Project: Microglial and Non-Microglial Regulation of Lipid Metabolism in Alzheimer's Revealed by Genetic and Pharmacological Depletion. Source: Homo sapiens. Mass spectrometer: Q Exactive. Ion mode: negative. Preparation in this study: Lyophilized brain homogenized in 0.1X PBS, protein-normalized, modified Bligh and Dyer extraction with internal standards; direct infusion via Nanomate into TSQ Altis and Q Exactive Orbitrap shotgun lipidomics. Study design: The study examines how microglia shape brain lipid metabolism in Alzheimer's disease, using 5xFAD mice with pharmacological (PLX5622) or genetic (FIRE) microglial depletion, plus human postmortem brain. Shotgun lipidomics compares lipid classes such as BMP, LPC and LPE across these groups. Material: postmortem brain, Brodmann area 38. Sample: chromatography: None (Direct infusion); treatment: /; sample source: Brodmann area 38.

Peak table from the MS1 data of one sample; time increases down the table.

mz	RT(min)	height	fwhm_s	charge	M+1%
842.541	3.81	5.0e4	4	-	-
590.340	3.81	3.9e4	5	-	-
753.556	3.82	7.6e4	3	-	-
838.585	3.82	7.1e4	4	-	-
773.548	3.82	6.7e4	3	-	-
721.331	3.82	6.0e4	4	-	-
591.473	3.82	4.8e4	4	-	-
887.470	3.83	7.4e4	7	-	-
781.513	3.83	6.9e4	6	-	-
752.554	3.83	6.3e4	6	-	-
809.930	3.84	7.1e4	11	-	-
643.377	3.84	4.8e4	4	-	-
698.464	3.85	7.1e4	3	-	-
852.528	3.85	5.9e4	5	-	-
914.631	3.85	5.0e4	3	-	-
994.934	3.85	4.9e4	6	-	-
807.566	3.86	6.0e4	4	-	-
680.950	3.86	4.9e4	6	-	-
651.401	3.86	4.4e4	5	-	-
608.946	3.87	6.8e4	6	-	-
810.939	3.87	6.5e4	4	-	-
854.546	3.87	5.0e4	9	-	-
805.551	3.88	6.9e4	10	-	-
872.529	3.89	7.5e4	11	-	-
675.936	3.89	7.4e4	3	-	-
710.945	3.89	6.6e4	5	-	-
694.950	3.89	5.8e4	5	-	-
847.524	3.89	4.9e4	5	-	-
804.948	3.89	4.9e4	3	-	-
583.467	3.90	7.0e4	4	-	-
809.566	3.90	6.7e4	8	-	-
822.572	3.90	6.6e4	9	-	-
932.468	3.90	6.5e4	20	-	-
643.428	3.90	6.5e4	4	-	-
781.528	3.90	6.3e4	8	-	-
678.390	3.90	6.2e4	6	-	-
717.520	3.90	5.5e4	3	-	-
858.921	3.90	5.4e4	3	-	-
869.528	3.90	5.0e4	8	-	-
660.547	3.90	5.0e4	4	-	-
701.487	3.90	4.8e4	4	-	-
983.837	3.90	4.5e4	9	-	-
740.480	3.91	6.0e4	10	-	-
752.553	3.93	5.1e4	3	-	-
996.555	3.94	5.5e4	2	-	-
753.988	3.95	7.2e4	3	-	-
